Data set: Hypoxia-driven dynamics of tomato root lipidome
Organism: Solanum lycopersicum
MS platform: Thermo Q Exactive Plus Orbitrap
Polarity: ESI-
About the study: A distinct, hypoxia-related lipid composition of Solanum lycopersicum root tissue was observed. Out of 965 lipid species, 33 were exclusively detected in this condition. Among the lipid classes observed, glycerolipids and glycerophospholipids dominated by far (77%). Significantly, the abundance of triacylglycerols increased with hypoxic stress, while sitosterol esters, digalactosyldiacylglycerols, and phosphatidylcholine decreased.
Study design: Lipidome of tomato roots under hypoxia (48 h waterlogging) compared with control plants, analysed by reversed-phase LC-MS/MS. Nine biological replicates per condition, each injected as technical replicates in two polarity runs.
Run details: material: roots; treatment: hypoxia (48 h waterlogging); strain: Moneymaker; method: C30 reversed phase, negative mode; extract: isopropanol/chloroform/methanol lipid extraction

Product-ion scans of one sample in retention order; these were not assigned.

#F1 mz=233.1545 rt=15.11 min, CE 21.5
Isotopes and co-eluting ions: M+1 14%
mz = np.array([83.049, 188.941, 233.154])
y = np.array([2, 2, 100])

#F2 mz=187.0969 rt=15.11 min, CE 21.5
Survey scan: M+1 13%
mz = np.array([59.012, 99.924, 125.096, 126.099, 142.897, 143.069, 143.107, 143.898, 158.892, 159.893, 169.086, 187.097])
y = np.array([2, 2, 50, 2, 9, 2, 2, 10, 10, 12, 2, 100])

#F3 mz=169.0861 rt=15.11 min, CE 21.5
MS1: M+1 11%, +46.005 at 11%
mz = np.array([71.049, 83.049, 97.064, 125.059, 125.096, 159.854, 169.086])
y = np.array([7, 3, 6, 10, 100, 3, 36])

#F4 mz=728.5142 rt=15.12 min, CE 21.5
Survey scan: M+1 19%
mz = np.array([52.021, 61.956, 68.972, 68.976, 100.932, 115.919, 120.870, 158.974, 199.007, 253.218, 267.232, 269.249, 279.233, 293.249, 295.264, 613.115, 728.524])
y = np.array([4, 3, 24, 73, 12, 37, 3, 100, 3, 19, 4, 14, 45, 14, 7, 4, 42])

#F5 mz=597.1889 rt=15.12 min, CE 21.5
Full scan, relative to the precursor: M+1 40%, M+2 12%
mz = np.array([100.932, 112.984, 115.919, 158.975, 332.374, 403.865, 474.137])
y = np.array([22, 13, 51, 100, 4, 5, 5])

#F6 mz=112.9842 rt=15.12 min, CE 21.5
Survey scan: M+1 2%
mz = np.array([68.994, 112.984])
y = np.array([100, 10])

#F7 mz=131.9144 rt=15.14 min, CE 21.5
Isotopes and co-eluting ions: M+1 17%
mz = np.array([99.924, 100.932, 115.919])
y = np.array([7, 5, 100])

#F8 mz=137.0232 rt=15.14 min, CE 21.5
mz = np.array([52.953, 93.033, 108.020, 137.023])
y = np.array([14, 100, 31, 93])

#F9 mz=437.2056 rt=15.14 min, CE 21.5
mz = np.array([66.940, 68.995, 112.984, 228.758, 378.100])
y = np.array([4, 9, 100, 4, 5])

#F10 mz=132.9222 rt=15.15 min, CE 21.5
mz = np.array([100.932, 115.919, 116.919, 132.922])
y = np.array([7, 100, 5, 20])

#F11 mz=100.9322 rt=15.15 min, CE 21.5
mz = np.array([83.930, 100.932])
y = np.array([1, 100])

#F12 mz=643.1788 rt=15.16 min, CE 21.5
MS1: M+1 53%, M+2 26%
mz = np.array([100.932, 115.919, 156.013, 158.974, 612.538])
y = np.array([23, 49, 2, 100, 2])
